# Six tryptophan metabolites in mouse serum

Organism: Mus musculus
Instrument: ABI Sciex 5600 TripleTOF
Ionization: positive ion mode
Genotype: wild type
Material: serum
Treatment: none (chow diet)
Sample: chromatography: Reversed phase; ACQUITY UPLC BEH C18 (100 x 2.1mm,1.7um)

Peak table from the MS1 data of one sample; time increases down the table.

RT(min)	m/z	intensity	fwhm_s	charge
12.26	423.1960	3.0e3	16	-
12.30	425.2116	3.7e5	8	1
12.30	403.2303	2.6e5	8	1
12.30	385.2203	5.6e4	8	-
12.30	373.2716	5.5e4	8	1
12.30	355.2605	3.5e4	8	-
12.30	420.2570	2.5e4	8	1
12.30	459.1492	1.4e4	8	-
12.30	456.1417	1.2e4	8	1
12.30	257.1733	1.2e4	10	-
12.30	448.2877	1.1e4	13	1
12.30	431.2739	8.6e3	8	1
12.30	391.2816	6.1e3	8	1
12.30	447.1939	5.9e3	8	-
12.30	461.1447	5.4e3	10	-
12.30	397.1815	4.6e3	10	1
12.39	368.2772	6.9e3	10	-
12.43	325.1964	1.1e5	10	1
12.43	285.2046	7.8e4	10	-
12.43	303.2154	4.7e4	10	-
12.43	536.3322	2.2e4	8	1
12.43	357.2767	1.3e4	10	-
12.43	558.3146	8.6e3	10	1
12.43	518.3215	7.3e3	8	-
12.43	348.2729	3.9e3	16	-
12.43	359.1348	3.7e3	13	-
12.48	616.1736	2.5e4	8	1
12.48	437.2116	7.1e3	10	-
12.48	469.3286	3.9e3	10	-
12.48	271.1894	3.2e3	10	-
12.61	439.2275	2.7e5	10	-
12.61	417.2459	2.3e5	10	1
12.61	399.2366	9.1e4	13	-
12.61	462.3048	1.0e4	16	1
12.61	229.1428	9.3e3	8	-
12.61	461.2093	5.8e3	16	-
12.61	257.1738	3.8e3	10	-
12.61	339.1766	2.9e3	10	-
12.65	358.2928	5.1e3	8	-
12.65	441.3349	3.3e3	8	-
12.69	367.2075	2.8e4	13	-
12.69	370.2933	1.3e4	10	-
12.69	394.2931	3.6e3	13	-
12.69	307.2617	3.5e3	34	-
12.74	584.3310	9.4e4	10	1
12.74	606.3126	2.6e4	10	1
12.74	311.1817	1.6e4	10	-
12.74	241.1785	1.3e4	10	-
12.74	566.3200	1.2e4	10	-
12.74	500.2739	9.7e3	16	1
12.74	524.2744	9.1e3	8	1
12.78	560.3318	1.3e5	10	1
12.78	339.2131	4.2e4	8	-
12.78	582.3131	3.4e4	10	-
12.78	542.3217	1.7e4	13	1
12.82	241.1400	3.0e3	10	-
12.82	449.3219	2.9e3	10	-
12.86	378.2382	2.0e4	16	1
12.86	439.2275	9.3e3	13	-
12.86	417.2461	7.6e3	13	-
12.91	431.2611	1.6e5	8	-
12.91	413.2507	4.3e4	8	-
12.91	299.2199	1.3e4	10	1
12.91	317.2308	1.0e4	10	-
12.91	586.3468	6.7e3	18	1
12.95	562.3464	1.7e4	13	1
13.04	425.2500	4.3e3	10	-
13.04	443.2613	3.2e3	8	-
13.08	415.2084	1.4e5	10	1
13.08	437.1908	1.1e5	8	1
13.08	460.2665	4.2e4	13	1
13.08	432.2353	1.6e4	13	-
13.08	453.1648	4.2e3	18	-
13.12	195.0997	3.8e3	10	-
13.17	463.3070	1.1e4	16	-
13.25	492.3054	9.3e3	13	1
13.30	257.1736	8.1e4	8	-
13.30	353.2281	2.7e4	10	1
13.30	313.2357	1.8e4	16	-
13.30	563.3722	3.1e3	10	-
13.38	380.2539	2.2e5	10	1
13.38	357.2767	3.9e4	8	1
13.38	476.2899	4.1e3	10	-
13.43	400.3399	1.4e5	10	-
13.43	454.2813	3.6e3	21	-
13.43	841.5436	3.3e3	16	1
13.43	885.5694	3.1e3	13	-
13.47	542.3205	8.4e5	8	1
13.47	468.3058	1.6e5	10	1
13.47	500.2744	9.0e4	10	1
13.47	564.3027	8.6e4	8	1
13.47	490.2875	1.6e4	10	-
13.47	797.5172	4.2e3	10	1
13.47	645.4149	3.8e3	23	-
13.51	753.4936	5.5e3	10	1
13.51	496.3327	4.8e3	21	-
13.51	590.8892	4.3e3	16	2
13.51	611.7316	3.7e3	23	-
13.51	612.8996	3.6e3	13	-
13.51	593.3644	3.6e3	21	-
13.56	518.3212	3.1e5	10	1
13.56	540.3032	4.4e4	10	1
13.56	383.2733	1.7e4	8	-
13.56	506.3203	1.1e4	13	-
13.56	538.4214	8.4e3	10	1
13.56	709.4652	7.1e3	10	-
13.56	530.3199	6.8e3	13	-
13.56	496.3735	6.0e3	10	-
13.56	546.8634	5.9e3	10	2
13.56	549.3365	5.7e3	16	2
13.56	571.3512	5.2e3	16	-
13.56	568.8751	5.0e3	16	2
13.56	704.5087	3.7e3	10	-
13.56	748.5377	3.6e3	13	-
13.60	512.3321	9.0e4	13	-
13.60	502.8354	6.5e3	10	2
13.60	524.8477	6.0e3	10	2
13.60	505.8152	5.0e3	10	-
13.60	621.4159	5.0e3	10	-
13.60	527.3265	4.7e3	8	2
13.60	505.3121	4.7e3	16	-
13.60	538.3461	3.9e3	26	2
13.60	688.9325	3.1e3	10	-
13.60	660.4857	3.0e3	10	-
13.60	729.9698	3.0e3	13	-
13.64	494.3208	6.3e5	8	1
13.64	516.3034	1.1e5	10	1
13.64	987.6359	3.1e4	8	-
13.64	452.2751	1.5e4	16	-
13.64	275.6238	1.0e4	10	-
13.64	274.6242	7.9e3	8	-
13.64	480.8241	5.3e3	13	-
13.64	641.9231	4.6e3	16	2
13.64	367.2446	3.2e3	10	-
13.64	686.4502	2.9e3	13	-
13.68	408.3051	9.2e3	13	-
13.68	899.5845	6.1e3	13	1
13.68	228.1946	5.8e3	16	-
13.68	663.9357	4.3e3	10	-
13.68	458.8106	4.1e3	10	2
13.68	644.4018	4.0e3	16	-
13.68	577.3866	3.8e3	16	-
13.68	604.4278	3.1e3	13	1
13.73	855.5608	8.3e3	10	-
13.73	811.5356	7.9e3	13	-
13.73	619.9078	7.1e3	10	-
13.73	678.4656	6.9e3	10	-
13.73	597.8947	6.5e3	10	2
13.73	575.8828	6.4e3	10	2
13.73	589.3840	4.8e3	10	-
13.73	567.3708	4.5e3	13	-
13.73	850.6042	4.0e3	13	-
13.73	611.9004	3.6e3	10	-
13.77	301.2142	1.4e4	8	-
13.77	560.2985	9.7e3	16	2
13.77	559.2964	6.7e3	16	-
13.77	553.8713	5.7e3	13	2
13.77	556.3788	3.8e3	10	-
13.81	568.3361	2.5e6	10	-
13.81	569.3395	1.9e6	10	-
13.81	526.2901	3.7e5	16	1
13.81	590.3189	1.4e5	10	1
13.81	548.2713	1.4e4	13	-
13.81	767.5089	6.9e3	16	1
13.81	640.4095	5.9e3	13	-
13.81	684.4443	3.9e3	10	-
13.81	671.4372	3.1e3	21	-
13.86	544.3366	1.8e6	10	1
13.86	502.2903	2.8e5	10	-
13.86	482.3213	1.1e5	8	-
13.86	566.3184	8.8e4	10	1
13.86	504.2998	2.1e4	8	-
13.86	300.6334	9.7e3	16	-
13.86	613.8746	7.5e3	13	-
13.86	299.6323	7.5e3	16	-
13.86	572.7984	6.5e3	16	-
13.86	534.3646	3.5e3	16	-
13.86	575.2539	3.1e3	21	-
13.86	695.4357	3.0e3	21	-
13.90	520.3365	3.6e6	8	1
13.90	478.2899	3.9e4	18	1
13.90	526.9557	1.0e4	18	-
13.90	588.3706	9.4e3	16	-
13.90	589.4363	6.4e3	13	-
13.94	542.3196	1.9e5	10	1
13.94	548.2981	4.4e4	13	2
13.94	547.2965	2.6e4	16	2
13.94	288.6319	1.6e4	18	2
13.94	287.6321	1.3e4	18	2
13.94	623.4373	1.2e4	16	1
13.94	809.9634	9.7e3	21	-
13.94	289.6313	6.9e3	18	2
13.94	550.2957	6.7e3	18	-
13.94	468.3304	6.2e3	10	-
13.94	957.6225	5.5e3	16	1
13.94	279.6464	5.5e3	18	-
13.94	531.3208	5.0e3	13	-
13.94	618.4002	4.0e3	21	-
13.99	604.9038	1.1e4	10	-
13.99	626.9163	9.7e3	8	2
